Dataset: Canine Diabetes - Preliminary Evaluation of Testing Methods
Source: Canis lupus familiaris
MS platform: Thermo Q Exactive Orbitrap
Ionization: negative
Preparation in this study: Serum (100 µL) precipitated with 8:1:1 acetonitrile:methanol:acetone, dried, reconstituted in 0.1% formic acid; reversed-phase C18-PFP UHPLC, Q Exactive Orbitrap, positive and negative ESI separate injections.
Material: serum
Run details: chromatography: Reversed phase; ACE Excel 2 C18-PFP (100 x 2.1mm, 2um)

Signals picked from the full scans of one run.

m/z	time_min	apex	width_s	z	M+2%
274.0695	8.77	2.0e5	3	-	-
346.0963	8.77	1.7e5	3	-	-
530.2794	8.77	1.5e5	3	1	-
228.9938	8.77	6.9e4	24	-	-
185.0720	8.77	6.8e4	3	-	-
176.9604	8.77	6.5e4	225	-	-
247.1551	8.77	6.4e4	3	-	-
164.0720	8.77	4.0e4	3	-	-
264.0400	8.77	4.0e4	3	-	-
251.0593	8.79	1.1e5	5	1	-
308.1171	8.79	6.8e4	4	-	-
151.0396	8.80	9.4e4	5	-	-
159.1025	8.80	4.6e4	3	-	-
441.1222	8.81	6.0e4	3	-	-
305.1608	8.81	5.3e4	3	-	-
347.1347	8.81	5.0e4	5	-	-
130.0509	8.81	4.0e4	3	-	-
247.0279	8.81	3.8e4	5	-	-
256.9761	8.83	1.1e5	5	1	-
192.0666	8.84	7.1e4	4	-	-
217.0175	8.84	3.7e4	4	-	-
200.1291	8.86	2.1e5	4	-	-
207.0120	8.86	1.5e5	4	1	-
261.0072	8.86	9.1e4	4	-	-
128.9597	8.86	4.6e4	229	-	-
299.0648	8.87	2.6e5	4	-	-
195.0661	8.87	2.5e5	4	-	-
135.0452	8.87	2.3e5	4	-	-
396.1095	8.87	1.2e5	4	1	-
203.0020	8.87	1.1e5	5	-	-
159.1026	8.87	1.0e5	4	-	-
201.1132	8.87	9.4e4	4	-	-
197.9632	8.87	8.9e4	32	-	-
170.9443	8.87	7.3e4	72	-	-
259.1186	8.87	6.7e4	4	-	-
188.0352	8.87	6.0e4	4	-	-
201.0768	8.87	3.8e4	4	-	-
261.1342	8.89	4.0e5	3	-	-
175.0974	8.89	2.0e5	4	-	-
189.1132	8.89	1.4e5	3	-	-
280.9930	8.89	1.2e5	3	-	-
282.9909	8.89	1.2e5	3	-	-
329.1220	8.89	4.1e4	3	-	-
236.0927	8.90	3.6e5	3	-	-
289.1655	8.92	4.6e4	4	-	-
317.1609	8.92	3.9e4	5	-	-
159.0663	8.93	2.8e5	4	-	-
115.0764	8.93	2.5e5	4	-	-
514.2841	8.93	1.0e5	4	-	-
332.1172	8.93	7.3e4	5	-	-
119.0502	8.93	4.7e4	4	-	-
146.9661	8.95	6.9e4	31	-	-
179.0349	8.95	4.2e4	5	-	-
245.1393	8.96	1.0e5	5	1	-
309.1113	8.96	6.3e4	4	-	-
151.0401	8.96	5.0e4	9	-	-
291.0908	8.98	3.8e5	6	1	4
171.1027	8.98	2.0e5	3	-	-
189.1132	8.98	1.7e5	3	-	-
92.0250	8.98	9.0e4	66	-	-
185.0818	8.98	5.9e4	10	-	-
259.1185	8.98	4.6e4	4	-	-
231.1236	8.99	1.7e5	4	-	-
310.9309	8.99	1.1e5	137	-	-
259.0280	8.99	6.3e4	4	-	-
289.0387	8.99	6.2e4	4	-	-
530.2794	8.99	4.9e4	4	-	-
229.1079	8.99	4.8e4	4	-	-
372.9012	8.99	4.0e4	88	-	-
200.1291	9.01	1.1e5	4	-	-
229.0174	9.01	8.2e4	6	1	-
429.2108	9.01	6.0e4	6	-	-
363.1661	9.02	4.1e4	5	-	-
376.1434	9.02	4.1e4	4	-	-
264.1240	9.04	1.7e5	4	-	-
203.1289	9.04	1.1e5	3	-	-
244.0589	9.05	9.3e4	4	-	-
92.0250	9.05	9.2e4	4	-	-
308.1172	9.05	6.2e4	4	-	-
317.1138	9.05	4.9e4	4	-	-
199.0975	9.06	1.2e5	4	1	-
345.1553	9.06	1.1e5	3	-	-
119.9470	9.06	1.1e5	31	-	-
157.0870	9.06	8.1e4	3	-	-
224.0927	9.06	6.7e4	4	-	-
98.0244	9.06	6.1e4	3	-	-
145.0870	9.08	2.4e5	5	1	-
248.9603	9.08	1.7e5	137	1	-
453.1765	9.08	9.8e4	4	-	-
210.0771	9.08	9.4e4	4	-	-
149.0243	9.08	6.3e4	19	-	-
273.0074	9.08	5.0e4	5	-	-
385.1504	9.09	1.4e5	4	-	-
443.1922	9.09	4.3e4	4	-	-
196.9914	9.11	1.2e5	4	-	-
387.1662	9.13	1.4e5	4	1	-
431.1924	9.13	6.0e4	3	-	-
349.1867	9.14	1.6e5	4	-	-
174.0559	9.14	4.9e4	3	-	-
212.0022	9.15	1.2e5	5	1	-
235.9691	9.15	8.5e4	5	-	-
334.1330	9.15	5.9e4	8	-	-
188.0352	9.15	5.3e4	3	-	-
181.0540	9.17	4.3e5	4	1	4
219.1138	9.17	1.8e5	4	-	-
92.0250	9.17	9.9e4	11	-	-
241.1081	9.17	8.8e4	4	-	-
203.1289	9.17	8.1e4	4	-	-
401.1430	9.17	7.7e4	4	-	-
232.0225	9.17	7.6e4	3	-	-
331.0858	9.17	6.8e4	4	1	-
201.1133	9.17	4.3e4	10	-	-
362.0881	9.18	2.3e5	4	-	-
129.9758	9.18	1.2e5	33	-	-
193.0503	9.18	8.6e4	4	-	-
319.1294	9.18	7.3e4	4	-	-
98.0244	9.18	6.2e4	12	-	-
193.0354	9.18	4.5e4	4	-	-
167.0713	9.18	4.2e4	4	-	-
231.1236	9.18	4.1e4	4	-	-
234.9740	9.18	3.7e4	7	-	-
291.0906	9.20	2.1e5	5	1	-
165.0192	9.20	6.0e4	39	-	-
658.3270	9.20	3.8e4	3	-	-
369.9913	9.20	3.7e4	4	-	-
308.0209	9.21	2.3e5	4	1	-
363.1660	9.21	2.0e5	3	-	-
418.1381	9.21	1.3e5	3	-	-
159.1026	9.21	7.6e4	8	-	-
297.9920	9.21	6.6e4	5	-	-
259.0278	9.21	5.6e4	4	-	-
265.1056	9.21	4.8e4	3	-	-
121.9441	9.21	3.7e4	32	-	-
271.0499	9.23	3.8e5	3	-	-
277.0668	9.23	2.2e5	3	-	-
273.1707	9.23	1.6e5	5	1	-
347.1245	9.23	9.7e4	3	-	-
125.0972	9.23	9.6e4	3	-	-
339.0373	9.23	8.7e4	3	-	-
223.0740	9.23	7.7e4	3	-	-
340.0411	9.23	6.9e4	4	-	-
287.0221	9.23	6.4e4	3	-	-
267.0381	9.23	4.6e4	3	-	-
272.0539	9.24	4.1e5	4	1	-
512.2683	9.24	1.0e5	4	1	-
334.0245	9.24	8.3e4	4	-	-
262.0256	9.24	7.4e4	4	-	-
198.0560	9.24	4.4e4	4	-	-
514.2842	9.25	4.0e5	9	1	9
186.1135	9.25	2.7e5	4	-	-
232.1011	9.25	2.3e5	4	-	-
347.1709	9.27	9.0e4	4	-	-
213.0744	9.29	2.7e5	4	1	-
158.9786	9.29	1.8e5	140	-	-
232.9946	9.29	1.4e5	4	1	8
92.0250	9.29	1.0e5	8	1	-
343.1397	9.29	8.9e4	4	-	-
275.0448	9.29	7.5e4	4	-	-
203.0456	9.29	5.0e4	4	-	-
229.1080	9.30	6.1e4	3	-	-
155.0714	9.30	5.3e4	4	-	-
179.0348	9.30	4.8e4	3	-	-
357.1011	9.31	1.8e5	4	1	-
126.9951	9.31	9.0e4	5	-	-
210.9451	9.31	8.3e4	5	-	-
274.9396	9.31	6.4e4	5	1	36
660.3418	9.31	5.7e4	3	-	-
259.1186	9.33	1.1e5	4	-	-
530.2791	9.33	8.2e4	3	-	-
177.0591	9.33	6.4e4	4	-	-
79.9564	9.33	4.2e4	5	-	-
279.0330	9.34	4.4e5	4	1	4
175.9594	9.34	1.5e5	140	-	-
248.9894	9.34	1.4e5	5	-	-
200.1291	9.34	1.1e5	3	-	-
143.0714	9.34	4.1e4	19	-	-
286.0729	9.36	4.4e5	3	1	-
89.0425	9.36	1.4e5	3	-	-
243.1236	9.36	1.3e5	7	-	-
348.0432	9.36	8.6e4	3	-	-
276.0438	9.36	8.3e4	3	-	-
255.0868	9.36	6.3e4	6	-	-
354.0604	9.36	5.5e4	3	-	-
197.0820	9.36	5.4e4	3	-	-
203.1286	9.36	4.6e4	6	-	-
84.0448	9.36	4.1e4	3	-	-
309.1108	9.37	1.0e5	4	-	-
400.1434	9.37	5.2e4	3	1	-
345.2281	9.37	4.3e4	3	-	-
297.0047	9.37	4.0e4	4	-	-
266.9943	9.38	4.7e5	5	-	-
200.0926	9.38	1.8e5	4	1	-
328.9648	9.38	1.4e5	5	1	-
256.9658	9.38	1.1e5	5	1	35
334.9816	9.38	1.1e5	5	1	-
178.9489	9.38	1.1e5	140	-	-
411.0730	9.38	8.6e4	4	-	-
79.9565	9.38	7.8e4	4	-	-
283.9846	9.38	6.7e4	6	-	-
286.1077	9.38	5.9e4	3	-	-
421.0033	9.38	5.6e4	4	-	-
396.9519	9.38	3.8e4	5	-	-
582.2716	9.40	1.5e5	3	1	-
332.1170	9.40	5.9e4	3	-	-
179.0715	9.40	5.4e4	3	-	-
334.1329	9.40	4.4e4	3	-	-
295.1550	9.41	1.2e5	4	-	-
510.2531	9.43	8.8e4	4	-	-
173.0819	9.43	5.1e4	4	-	-
343.0854	9.44	1.3e5	4	1	-
274.9802	9.44	1.1e5	5	-	-
244.9822	9.44	1.0e5	5	-	-
214.1448	9.46	3.7e5	4	-	-
269.1029	9.46	1.5e5	4	-	-
140.9862	9.46	1.1e5	134	-	-
169.0870	9.46	7.3e4	7	-	-
292.1222	9.46	3.6e4	3	-	-
182.9885	9.47	3.1e5	5	-	-
273.1708	9.47	9.9e4	3	-	-
180.8996	9.47	9.2e4	140	-	-
228.9939	9.47	7.9e4	5	-	-
227.0925	9.49	3.2e5	4	1	-
343.2124	9.49	2.5e5	5	1	-
93.0075	9.49	7.6e4	5	-	-
335.1267	9.49	4.8e4	4	-	-
191.0748	9.49	4.0e4	5	-	-
238.9316	9.49	4.0e4	137	-	-
257.1026	9.49	3.7e4	4	-	-
230.0855	9.50	1.7e5	3	-	-
417.1580	9.50	9.2e4	4	1	-
271.1551	9.50	5.8e4	4	-	-
401.2098	9.50	5.4e4	3	-	-
385.1617	9.52	4.0e5	4	-	-
349.1866	9.52	5.7e4	9	-	-
266.9233	9.52	4.8e4	5	-	-
167.0714	9.52	3.6e4	5	-	-
287.0231	9.53	4.7e4	4	-	-
229.1443	9.53	4.0e4	4	-	-
177.0227	9.53	3.9e4	5	-	-
245.0123	9.55	2.9e5	5	1	-
245.1393	9.55	1.1e5	3	-	-
335.0231	9.55	9.2e4	5	1	-
530.2790	9.55	8.5e4	3	1	-
272.0962	9.55	6.2e4	4	-	-
189.0169	9.55	4.0e4	3	-	-
243.1237	9.57	2.6e5	4	-	-
249.9848	9.57	1.7e5	5	1	7
250.9018	9.57	1.4e5	5	-	-
252.8997	9.57	1.3e5	5	-	-
512.2685	9.57	1.3e5	4	1	-
221.0802	9.57	7.4e4	5	-	-
157.0870	9.59	4.0e5	4	1	-
514.2845	9.59	2.0e5	4	1	-
225.0752	9.59	5.0e4	4	-	-
384.1487	9.59	4.8e4	4	1	-
215.0325	9.59	4.3e4	24	-	-
227.0020	9.60	1.9e5	6	1	-
357.1013	9.60	1.4e5	5	1	-
227.1289	9.60	8.0e4	4	-	-
387.1665	9.60	4.1e4	4	-	-
229.1080	9.62	1.4e5	4	-	-
393.1951	9.62	1.2e5	5	1	-
273.1707	9.62	6.7e4	5	-	-
249.0321	9.63	8.0e4	7	1	-
273.1345	9.63	5.4e4	3	-	-
150.0561	9.63	4.8e4	3	-	-
171.1027	9.65	1.2e5	16	1	-
453.1766	9.65	5.2e4	3	-	-
119.9470	9.66	1.1e5	32	-	-
316.9477	9.66	4.9e4	73	-	-
199.0975	9.68	3.5e5	4	1	-
221.0795	9.68	4.3e4	4	-	-
159.1026	9.69	4.6e5	4	1	-
237.1131	9.69	1.5e5	4	-	-
167.1294	9.69	1.1e5	4	-	-
189.1132	9.69	1.1e5	14	1	-
198.1135	9.69	7.9e4	3	-	-
227.0902	9.69	5.9e4	4	-	-
229.1443	9.69	4.6e4	6	-	-
129.9758	9.71	1.4e5	33	-	-
146.9661	9.71	7.7e4	32	-	-
273.1707	9.72	8.5e4	5	1	-
257.1393	9.72	6.4e4	4	-	-
378.9182	9.72	4.3e4	73	-	-
245.0487	9.74	4.0e5	5	1	4
270.1170	9.74	7.0e4	3	-	-
236.0961	9.74	4.3e4	6	-	-
393.1951	9.75	2.3e5	4	1	-
214.1449	9.75	6.4e4	4	-	-
185.0818	9.75	4.1e4	8	-	-
375.1660	9.75	3.7e4	6	-	-
320.8862	9.76	4.4e4	138	-	-
498.2892	9.76	4.0e4	4	-	-
246.9738	9.78	6.5e4	5	-	-
273.1344	9.78	5.8e4	4	-	-
272.0961	9.80	2.9e5	4	1	-
243.0330	9.81	4.8e5	6	1	5
387.1663	9.81	5.0e4	3	-	-
245.1393	9.81	3.9e4	3	-	-
303.1448	9.83	1.2e5	3	-	-
343.0854	9.83	8.3e4	5	1	-
411.2388	9.83	7.5e4	4	-	-
127.0765	9.83	3.9e4	8	-	-
274.1119	9.84	1.2e5	4	1	-
223.0951	9.86	1.8e5	4	-	-
349.1056	9.86	1.3e5	5	1	-
173.0822	9.86	3.7e4	7	-	-
215.0393	9.87	9.2e4	6	-	-
247.0102	9.87	4.2e4	5	-	-
397.1785	9.88	3.2e5	3	-	-
343.2123	9.88	1.3e5	7	1	-
475.1945	9.88	1.1e5	3	-	-
399.1756	9.88	8.9e4	3	-	-
424.1979	9.88	6.6e4	3	-	-
140.0466	9.88	5.2e4	10	-	-
234.0772	9.88	4.1e4	3	-	-
141.0307	9.88	4.1e4	11	-	-
258.9737	9.88	3.9e4	6	-	-
207.0695	9.90	1.1e5	6	1	-
211.0975	9.90	8.7e4	3	-	-
146.9234	9.90	8.1e4	46	-	-
229.0619	9.90	7.2e4	3	-	-
183.0661	9.91	4.3e5	4	1	-
151.0400	9.91	5.5e4	4	-	-
298.8879	9.93	3.5e5	6	1	5
213.1131	9.93	2.3e5	3	-	-
512.2687	9.93	2.1e5	4	1	-
185.0819	9.93	4.0e4	8	-	-
373.1498	9.93	3.7e4	3	-	-
92.0066	9.94	1.9e5	663	-	-
209.0368	9.96	2.8e5	3	-	-
226.0271	9.96	1.8e5	3	-	-
241.1079	9.96	9.9e4	4	-	-
199.0077	9.96	9.8e4	4	-	-
199.0975	9.96	7.4e4	6	-	-
257.1393	9.96	5.4e4	6	-	-
347.1246	9.97	3.9e5	4	-	-
140.0430	9.97	3.8e5	3	-	-
178.0509	9.97	2.7e5	3	-	-
644.2427	9.97	1.7e5	3	1	-
650.2585	9.97	1.3e5	3	-	-
572.2431	9.97	1.2e5	4	-	-
134.0610	9.97	8.8e4	4	-	-
126.8810	9.97	8.4e4	3	-	-
172.8677	9.97	8.3e4	4	-	-
271.1549	9.97	5.3e4	7	-	-
712.2321	9.97	4.4e4	2	-	-
84.0086	9.97	4.1e4	73	-	-
171.1027	9.98	3.3e5	4	1	-
158.8466	9.98	9.4e4	4	-	-
288.0908	9.98	7.6e4	5	-	-
93.0340	9.98	5.2e4	4	-	-
170.8332	9.98	5.0e4	3	-	-
166.8334	9.98	4.9e4	2	-	-
123.0201	9.98	4.3e4	65	-	-
168.8358	9.98	4.3e4	3	-	-
172.8305	9.98	3.8e4	5	-	-
126.0309	9.98	3.7e4	64	-	-
407.9880	10.00	3.4e5	3	-	-
255.1600	10.00	1.6e5	3	-	-
239.0019	10.00	9.0e4	5	-	-
400.0773	10.00	4.5e4	3	-	-
338.0776	10.01	4.5e5	4	1	35
107.0495	10.01	4.3e5	3	-	-
228.1601	10.01	3.5e5	3	-	-
326.1247	10.01	3.4e5	3	-	-
416.0936	10.01	3.3e5	5	1	-
378.0952	10.01	2.9e5	3	-	-
241.0173	10.01	2.5e5	5	1	-
645.1972	10.01	1.9e5	3	-	-
365.0960	10.01	1.6e5	3	-	-
376.1067	10.01	1.5e5	3	-	-
361.1511	10.01	1.1e5	3	-	-
426.0489	10.01	9.1e4	4	-	-
152.0466	10.01	8.0e4	50	-	-
364.1635	10.01	7.6e4	3	-	-
193.0903	10.01	7.2e4	6	-	-
195.0696	10.01	6.3e4	4	-	-
173.1182	10.02	4.0e5	4	-	-
319.1295	10.02	3.8e5	5	1	-
478.0643	10.02	1.4e5	5	-	-
400.0486	10.02	5.5e4	3	-	-
406.0653	10.02	4.5e4	3	-	-
232.9677	10.02	3.8e4	5	-	-
269.1394	10.04	1.7e5	2	1	-
229.1443	10.04	1.3e5	6	-	-
211.0975	10.04	8.4e4	2	-	-
125.0356	10.04	7.0e4	79	-	-
232.1011	10.05	2.8e5	3	-	-
260.1137	10.05	5.7e4	2	-	-
186.0406	10.05	4.6e4	2	-	-
164.9272	10.07	4.2e5	83	-	-
253.0175	10.07	3.5e5	6	1	4
347.2438	10.07	2.0e5	3	-	-
395.1630	10.07	1.4e5	3	-	-
357.1012	10.08	4.7e5	6	1	4
88.9877	10.08	4.2e5	49	1	-
178.0509	10.08	1.5e5	3	-	-
166.9243	10.08	1.4e5	51	-	-
415.1975	10.08	1.4e5	3	-	-
